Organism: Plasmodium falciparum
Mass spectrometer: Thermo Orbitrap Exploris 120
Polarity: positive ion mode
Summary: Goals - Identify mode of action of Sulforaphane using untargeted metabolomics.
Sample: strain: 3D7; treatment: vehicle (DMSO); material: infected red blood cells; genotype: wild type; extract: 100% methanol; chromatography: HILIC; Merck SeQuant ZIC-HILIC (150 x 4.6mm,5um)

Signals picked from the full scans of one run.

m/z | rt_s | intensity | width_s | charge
753.259 | 505 | 5.5e5 | 12 | -
199.180 | 505 | 4.5e5 | 9 | -
80.037 | 506 | 3.8e5 | 23 | -
941.399 | 506 | 3.6e5 | 8 | -
229.182 | 506 | 3.6e5 | 10 | -
499.244 | 507 | 1.8e6 | 16 | -
239.075 | 507 | 1.2e6 | 5 | -
248.149 | 507 | 9.0e5 | 10 | -
285.167 | 507 | 6.2e5 | 12 | -
845.343 | 507 | 5.3e5 | 6 | -
821.348 | 507 | 5.0e5 | 7 | -
452.190 | 508 | 1.7e6 | 66 | -
162.076 | 508 | 1.0e6 | 11 | -
297.159 | 508 | 4.4e5 | 6 | -
500.190 | 508 | 3.9e5 | 9 | -
855.476 | 509 | 6.0e5 | 16 | -
350.186 | 509 | 4.9e5 | 19 | -
354.079 | 509 | 3.0e5 | 8 | -
356.185 | 509 | 1.3e6 | 9 | -
400.175 | 509 | 7.5e5 | 11 | -
907.396 | 509 | 4.8e5 | 4 | -
538.289 | 509 | 4.8e5 | 11 | -
262.148 | 509 | 4.4e5 | 9 | -
461.857 | 509 | 3.5e5 | 11 | -
726.289 | 509 | 3.1e5 | 7 | -
100.076 | 509 | 3.1e5 | 14 | -
760.537 | 510 | 1.5e6 | 8 | -
975.385 | 510 | 1.5e6 | 57 | 1
787.845 | 510 | 6.7e5 | 6 | 2
213.094 | 510 | 4.0e5 | 7 | -
701.318 | 510 | 3.7e5 | 10 | -
500.247 | 510 | 3.6e5 | 9 | -
607.240 | 510 | 2.8e5 | 8 | -
688.293 | 511 | 2.0e6 | 65 | -
342.169 | 511 | 1.6e6 | 19 | 1
511.761 | 511 | 1.3e6 | 14 | 1
425.207 | 511 | 6.7e5 | 17 | -
456.353 | 511 | 5.8e5 | 36 | -
289.158 | 511 | 5.0e5 | 16 | -
327.170 | 511 | 3.9e5 | 12 | -
1025.943 | 511 | 3.5e5 | 6 | -
698.526 | 511 | 2.8e5 | 72 | -
796.590 | 511 | 2.8e5 | 6 | -
102.128 | 512 | 1.0e6 | 89 | -
137.046 | 512 | 8.7e5 | 9 | -
133.133 | 512 | 6.9e5 | 60 | -
118.083 | 512 | 5.2e5 | 9 | -
570.423 | 512 | 4.9e5 | 16 | -
269.088 | 512 | 3.9e5 | 13 | -
507.186 | 512 | 3.8e5 | 7 | -
948.374 | 512 | 3.6e5 | 10 | -
237.196 | 512 | 3.0e5 | 5 | -
464.223 | 512 | 2.5e5 | 7 | -
622.287 | 513 | 2.0e6 | 11 | 1
212.088 | 513 | 5.2e5 | 13 | -
455.217 | 513 | 5.2e5 | 25 | -
372.205 | 513 | 2.4e5 | 5 | -
118.089 | 514 | 9.1e5 | 9 | -
512.263 | 514 | 6.5e5 | 18 | -
788.544 | 514 | 3.7e5 | 70 | -
118.079 | 514 | 2.8e5 | 9 | -
453.316 | 514 | 2.6e5 | 19 | -
759.223 | 515 | 3.5e5 | 78 | -
679.481 | 515 | 2.9e5 | 8 | -
389.812 | 515 | 2.5e5 | 5 | -
556.265 | 516 | 1.2e6 | 9 | 1
277.062 | 516 | 8.8e5 | 15 | -
710.275 | 516 | 7.4e5 | 8 | -
684.482 | 516 | 6.9e5 | 4 | -
372.249 | 516 | 4.9e5 | 153 | -
855.601 | 516 | 4.2e5 | 15 | -
340.271 | 516 | 4.1e5 | 10 | -
760.980 | 516 | 3.9e5 | 8 | -
134.106 | 516 | 3.0e5 | 8 | -
684.281 | 516 | 2.7e5 | 16 | 2
349.265 | 517 | 1.6e6 | 155 | -
463.219 | 517 | 7.5e5 | 13 | -
343.190 | 517 | 6.2e5 | 14 | -
235.165 | 517 | 5.8e5 | 10 | -
679.547 | 517 | 5.3e5 | 12 | -
280.139 | 517 | 4.8e5 | 18 | -
855.351 | 517 | 4.2e5 | 20 | -
536.250 | 517 | 3.8e5 | 11 | -
399.191 | 517 | 3.4e5 | 14 | -
276.728 | 517 | 3.1e5 | 11 | -
465.213 | 517 | 2.8e5 | 9 | -
298.151 | 518 | 1.2e6 | 13 | -
644.362 | 518 | 8.2e5 | 10 | -
212.088 | 518 | 7.3e5 | 30 | -
472.176 | 518 | 4.7e5 | 15 | -
132.098 | 518 | 4.5e5 | 11 | -
786.165 | 518 | 4.0e5 | 14 | -
132.098 | 518 | 3.7e5 | 6 | -
227.168 | 518 | 3.1e5 | 13 | -
133.099 | 518 | 2.5e5 | 12 | -
784.586 | 519 | 1.6e6 | 35 | -
84.510 | 519 | 9.5e5 | 10 | -
595.276 | 519 | 6.2e5 | 10 | -
455.250 | 519 | 5.4e5 | 16 | -
504.328 | 519 | 4.2e5 | 9 | -
756.554 | 519 | 4.2e5 | 28 | -
785.653 | 519 | 3.7e5 | 39 | -
731.606 | 519 | 3.6e5 | 35 | -
207.124 | 519 | 3.4e5 | 73 | -
836.616 | 519 | 3.4e5 | 22 | -
760.868 | 519 | 3.2e5 | 10 | -
230.248 | 520 | 1.3e6 | 93 | -
74.096 | 520 | 9.8e5 | 21 | -
514.313 | 520 | 5.7e5 | 13 | -
763.595 | 520 | 5.3e5 | 11 | -
87.625 | 520 | 3.4e5 | 36 | -
736.576 | 520 | 3.1e5 | 18 | -
744.554 | 520 | 3.1e5 | 44 | -
406.170 | 520 | 2.8e5 | 11 | -
808.585 | 520 | 7.8e5 | 29 | 1
529.254 | 520 | 5.4e5 | 12 | -
260.124 | 520 | 3.3e5 | 10 | -
760.200 | 520 | 3.3e5 | 8 | -
790.560 | 520 | 2.9e5 | 55 | -
801.684 | 520 | 2.7e5 | 45 | -
645.365 | 520 | 2.7e5 | 9 | -
237.196 | 520 | 2.5e5 | 35 | -
703.575 | 521 | 1.7e6 | 58 | -
759.573 | 521 | 1.5e6 | 33 | -
782.569 | 521 | 1.3e6 | 39 | 1
775.605 | 521 | 5.6e5 | 25 | -
359.229 | 521 | 5.1e5 | 12 | -
788.670 | 521 | 5.1e5 | 35 | -
398.204 | 521 | 5.0e5 | 15 | -
812.672 | 521 | 4.4e5 | 17 | -
84.622 | 521 | 4.0e5 | 32 | -
747.573 | 521 | 3.8e5 | 30 | -
733.557 | 521 | 3.6e5 | 24 | -
358.270 | 521 | 3.6e5 | 13 | -
386.194 | 521 | 3.3e5 | 12 | -
780.554 | 521 | 2.8e5 | 29 | -
740.522 | 521 | 2.8e5 | 14 | -
343.234 | 521 | 2.7e5 | 10 | -
524.395 | 521 | 2.7e5 | 12 | -
817.707 | 521 | 2.6e5 | 31 | -
810.602 | 522 | 1.1e6 | 22 | 1
719.542 | 522 | 4.0e5 | 22 | 1
139.050 | 522 | 3.0e5 | 24 | -
526.874 | 522 | 2.4e5 | 8 | -
173.128 | 522 | 2.4e5 | 30 | -
612.557 | 522 | 2.4e5 | 29 | -
747.271 | 523 | 4.6e5 | 12 | 1
684.683 | 523 | 4.4e5 | 18 | -
393.311 | 523 | 3.9e5 | 64 | -
812.544 | 523 | 3.8e5 | 67 | -
202.144 | 523 | 3.2e5 | 16 | -
683.264 | 523 | 2.4e5 | 11 | -
161.092 | 524 | 7.7e5 | 19 | -
785.589 | 524 | 7.4e5 | 34 | -
225.131 | 524 | 4.1e5 | 46 | -
716.523 | 524 | 3.4e5 | 41 | -
104.071 | 525 | 2.5e6 | 20 | -
245.186 | 525 | 9.1e5 | 36 | -
370.110 | 525 | 5.3e5 | 19 | -
276.101 | 525 | 5.1e5 | 16 | -
260.106 | 525 | 4.0e5 | 9 | -
172.116 | 525 | 3.3e5 | 34 | -
439.183 | 526 | 9.1e5 | 14 | -
355.172 | 526 | 6.4e5 | 14 | -
855.225 | 526 | 4.9e5 | 18 | 2
227.168 | 526 | 3.3e5 | 14 | -
760.200 | 527 | 2.9e5 | 7 | -
578.274 | 527 | 2.7e5 | 51 | -
650.269 | 527 | 2.7e5 | 16 | -
233.915 | 527 | 2.4e5 | 11 | -
375.239 | 529 | 3.0e5 | 52 | -
435.332 | 529 | 2.5e5 | 15 | -
566.428 | 529 | 2.3e5 | 7 | -
423.183 | 530 | 1.7e6 | 65 | -
194.118 | 530 | 9.9e5 | 56 | -
95.060 | 530 | 9.8e5 | 116 | -
194.085 | 530 | 8.3e5 | 29 | -
212.089 | 530 | 7.8e5 | 46 | -
371.265 | 530 | 4.3e5 | 186 | -
226.180 | 530 | 3.4e5 | 25 | -
971.674 | 530 | 2.8e5 | 36 | -
365.207 | 530 | 2.6e5 | 69 | -
636.556 | 530 | 2.6e5 | 24 | -
88.076 | 530 | 1.1e6 | 43 | -
894.420 | 530 | 1.1e6 | 14 | -
453.364 | 530 | 1.0e6 | 155 | -
174.112 | 530 | 6.9e5 | 14 | -
340.273 | 530 | 6.4e5 | 26 | 2
70.065 | 530 | 5.6e5 | 5 | -
184.064 | 530 | 4.5e5 | 13 | -
388.157 | 530 | 4.2e5 | 6 | -
227.183 | 530 | 4.1e5 | 68 | -
453.316 | 530 | 3.2e5 | 18 | -
340.241 | 530 | 3.0e5 | 34 | -
679.463 | 530 | 2.8e5 | 36 | -
447.714 | 530 | 2.8e5 | 16 | -
732.611 | 530 | 2.5e5 | 6 | -
74.060 | 530 | 2.4e5 | 20 | -
170.140 | 530 | 2.4e5 | 92 | -
340.246 | 532 | 6.2e5 | 31 | -
276.728 | 532 | 4.0e5 | 43 | -
133.032 | 533 | 1.9e6 | 13 | -
162.112 | 533 | 1.5e6 | 13 | -
187.101 | 533 | 5.6e5 | 16 | -
274.158 | 533 | 5.4e5 | 18 | -
315.159 | 533 | 3.3e5 | 44 | -
715.189 | 533 | 2.9e5 | 22 | -
284.160 | 533 | 2.6e5 | 24 | -
138.055 | 534 | 2.1e6 | 13 | -
515.225 | 534 | 7.8e5 | 15 | -
189.131 | 534 | 5.9e5 | 14 | -
191.103 | 534 | 5.2e5 | 19 | -
895.424 | 534 | 4.7e5 | 14 | -
206.101 | 534 | 3.4e5 | 26 | -
213.178 | 534 | 3.1e5 | 49 | -
187.100 | 534 | 2.6e5 | 14 | -
977.687 | 534 | 2.4e5 | 7 | -
542.428 | 534 | 2.4e5 | 60 | -
102.055 | 534 | 2.3e5 | 18 | -
112.087 | 535 | 1.1e6 | 74 | -
104.053 | 535 | 8.6e5 | 13 | -
760.758 | 535 | 6.1e5 | 27 | -
209.165 | 535 | 6.0e5 | 159 | -
340.274 | 535 | 5.6e5 | 13 | -
471.220 | 535 | 4.3e5 | 13 | -
227.168 | 535 | 3.6e5 | 38 | -
343.296 | 535 | 3.6e5 | 41 | -
361.146 | 535 | 3.2e5 | 13 | -
258.116 | 535 | 2.9e5 | 17 | -
145.134 | 535 | 2.5e5 | 133 | -
104.107 | 535 | 2.5e5 | 15 | -
356.143 | 535 | 2.3e5 | 15 | -
627.433 | 536 | 4.6e5 | 184 | -
545.249 | 536 | 2.4e5 | 14 | -
462.349 | 537 | 9.9e5 | 128 | -
187.103 | 537 | 7.4e5 | 14 | -
857.379 | 537 | 7.3e5 | 13 | 1
559.334 | 537 | 3.1e5 | 16 | -
229.182 | 537 | 2.5e5 | 18 | -
340.750 | 537 | 2.5e5 | 12 | -
70.065 | 538 | 1.2e6 | 15 | -
679.481 | 538 | 3.1e5 | 28 | -
354.079 | 538 | 2.4e5 | 15 | -
186.113 | 539 | 6.3e5 | 15 | -
300.278 | 539 | 3.7e5 | 46 | -
349.274 | 539 | 3.2e5 | 13 | -
334.161 | 540 | 1.3e6 | 20 | -
684.482 | 540 | 6.3e5 | 8 | -
189.114 | 540 | 3.9e5 | 10 | -
217.113 | 540 | 3.1e5 | 6 | -
201.087 | 540 | 3.0e5 | 16 | -
212.106 | 540 | 2.3e5 | 46 | -
205.118 | 541 | 1.6e6 | 16 | -
188.105 | 541 | 8.2e5 | 16 | -
760.313 | 541 | 7.6e5 | 4 | -
413.276 | 541 | 6.7e5 | 18 | -
221.113 | 541 | 2.5e5 | 32 | -
760.200 | 541 | 7.5e5 | 7 | -
187.115 | 541 | 4.5e5 | 6 | -
148.097 | 542 | 3.3e5 | 25 | -
446.225 | 543 | 5.1e5 | 15 | -
714.989 | 543 | 3.1e5 | 6 | -
257.124 | 543 | 3.0e5 | 25 | -
484.386 | 543 | 2.5e5 | 57 | -
217.111 | 544 | 4.3e5 | 12 | -
855.225 | 545 | 5.3e5 | 10 | -
472.232 | 545 | 2.9e5 | 19 | -
172.133 | 546 | 5.8e5 | 14 | -
213.123 | 547 | 1.0e6 | 100 | -
498.231 | 547 | 4.1e5 | 14 | -
598.418 | 547 | 2.7e5 | 48 | -
295.129 | 547 | 2.4e5 | 14 | -
261.145 | 548 | 6.0e5 | 22 | -
223.634 | 548 | 3.8e5 | 14 | -
760.870 | 548 | 3.8e5 | 8 | -
416.185 | 549 | 6.4e5 | 16 | -
720.320 | 549 | 5.3e5 | 15 | 1
262.103 | 549 | 2.8e5 | 15 | -
443.287 | 549 | 2.5e5 | 16 | -
810.133 | 549 | 2.3e5 | 15 | -
288.203 | 550 | 1.7e6 | 17 | -
270.145 | 550 | 1.1e6 | 26 | 1
340.273 | 550 | 6.1e5 | 46 | -
400.244 | 550 | 5.8e5 | 60 | -
217.127 | 550 | 5.0e5 | 4 | -
383.218 | 550 | 4.8e5 | 74 | -
190.107 | 550 | 3.9e5 | 84 | -
454.368 | 550 | 2.3e5 | 12 | -
236.150 | 551 | 3.5e5 | 26 | -
446.261 | 551 | 3.2e5 | 17 | -
293.136 | 552 | 2.8e5 | 20 | -
206.103 | 552 | 1.1e6 | 16 | -
381.123 | 552 | 6.7e5 | 31 | -
366.133 | 552 | 5.4e5 | 16 | -
684.783 | 552 | 4.7e5 | 22 | -
199.127 | 552 | 4.4e5 | 11 | -
362.086 | 552 | 3.5e5 | 15 | -
855.601 | 552 | 3.0e5 | 23 | -
435.333 | 552 | 2.8e5 | 22 | -
471.285 | 553 | 4.1e5 | 14 | -
310.176 | 553 | 3.0e5 | 17 | -
340.747 | 553 | 3.0e5 | 45 | -
260.197 | 554 | 1.1e6 | 17 | -
212.100 | 554 | 7.9e5 | 22 | -
227.181 | 554 | 4.0e5 | 22 | -
244.093 | 554 | 3.8e5 | 13 | -
349.275 | 554 | 3.4e5 | 11 | -
224.113 | 554 | 2.8e5 | 12 | -
455.180 | 554 | 2.4e5 | 14 | -
189.123 | 555 | 5.0e5 | 16 | -
340.774 | 555 | 2.5e5 | 18 | -
161.100 | 556 | 2.6e5 | 17 | -
285.743 | 556 | 2.4e5 | 25 | -
257.149 | 556 | 2.4e5 | 64 | -
453.327 | 557 | 1.1e6 | 48 | -
340.246 | 557 | 7.2e5 | 40 | 2
714.888 | 557 | 2.4e5 | 7 | -
186.076 | 558 | 3.4e5 | 21 | -
855.476 | 558 | 3.1e5 | 14 | -
300.159 | 558 | 3.0e5 | 19 | -
81.045 | 559 | 1.6e6 | 115 | -
348.773 | 559 | 7.1e5 | 48 | -
684.582 | 559 | 4.9e5 | 17 | -
638.572 | 559 | 2.7e5 | 21 | -
129.102 | 560 | 6.8e5 | 16 | -
218.113 | 561 | 5.7e5 | 19 | -
438.202 | 561 | 5.1e5 | 17 | -
80.037 | 561 | 2.6e5 | 102 | -
277.083 | 561 | 2.5e5 | 20 | -
227.677 | 562 | 1.0e6 | 107 | -
177.087 | 562 | 7.5e5 | 22 | -
228.117 | 562 | 6.8e5 | 15 | -
246.091 | 562 | 5.8e5 | 17 | -
192.123 | 562 | 5.4e5 | 13 | -
348.257 | 562 | 3.6e5 | 26 | -
235.080 | 562 | 3.4e5 | 28 | -
855.350 | 562 | 3.3e5 | 10 | -
475.873 | 562 | 2.6e5 | 51 | -
556.237 | 562 | 2.4e5 | 13 | -
212.089 | 563 | 9.1e5 | 18 | -
100.112 | 563 | 7.5e5 | 69 | -
760.758 | 563 | 4.4e5 | 11 | -
227.168 | 563 | 4.2e5 | 27 | -
235.689 | 563 | 3.6e5 | 75 | -
144.102 | 563 | 3.6e5 | 10 | -
204.087 | 563 | 7.8e5 | 27 | -
213.095 | 564 | 8.2e5 | 38 | -
244.079 | 564 | 3.0e5 | 29 | -
684.683 | 565 | 3.8e5 | 17 | -
684.281 | 565 | 3.1e5 | 22 | -
672.344 | 565 | 2.9e5 | 14 | -
502.312 | 566 | 4.1e5 | 11 | -
855.727 | 566 | 3.3e5 | 12 | -
453.317 | 566 | 3.2e5 | 33 | -
566.428 | 566 | 2.5e5 | 24 | -
176.128 | 567 | 1.9e6 | 6 | -
464.218 | 567 | 8.4e5 | 16 | 1
222.112 | 567 | 8.2e5 | 99 | -
384.180 | 567 | 5.0e5 | 12 | -
211.180 | 567 | 4.7e5 | 98 | -
745.256 | 567 | 4.5e5 | 9 | 1
277.199 | 567 | 3.6e5 | 43 | -
368.185 | 567 | 2.3e5 | 5 | -
172.133 | 568 | 2.0e6 | 4 | -
260.113 | 568 | 1.1e6 | 20 | -
424.186 | 568 | 8.2e5 | 25 | -
402.144 | 568 | 3.2e5 | 24 | -
84.081 | 569 | 2.4e6 | 13 | -
146.081 | 569 | 1.6e6 | 14 | -
220.634 | 569 | 7.1e5 | 19 | -
356.254 | 569 | 4.8e5 | 15 | -
248.124 | 569 | 3.9e5 | 25 | -
307.212 | 569 | 3.6e5 | 35 | -
114.091 | 569 | 3.4e5 | 64 | -
656.253 | 569 | 2.5e5 | 28 | -
582.423 | 570 | 2.9e5 | 15 | -
279.093 | 570 | 2.7e5 | 90 | -
679.481 | 570 | 2.5e5 | 8 | -
247.129 | 571 | 1.9e6 | 16 | 1
198.089 | 571 | 5.7e5 | 16 | -
571.309 | 571 | 5.5e5 | 14 | 1
372.180 | 571 | 2.8e5 | 8 | -
162.076 | 571 | 2.5e5 | 40 | -
187.126 | 571 | 2.5e5 | 20 | -
855.225 | 571 | 2.4e5 | 5 | -
617.180 | 572 | 5.5e5 | 22 | -
684.482 | 572 | 5.2e5 | 12 | -
472.251 | 572 | 3.5e5 | 16 | -
202.217 | 572 | 3.1e5 | 60 | -
763.596 | 572 | 2.7e5 | 36 | -
458.217 | 572 | 2.4e5 | 16 | -
440.262 | 573 | 6.3e5 | 19 | -
506.225 | 573 | 5.4e5 | 15 | -
375.224 | 573 | 2.8e5 | 25 | -
99.055 | 573 | 2.5e5 | 60 | -
212.090 | 573 | 7.3e5 | 18 | -
212.089 | 573 | 7.3e5 | 32 | -
717.752 | 573 | 2.4e5 | 11 | -
118.083 | 574 | 3.3e5 | 7 | -
329.174 | 574 | 3.0e5 | 9 | -
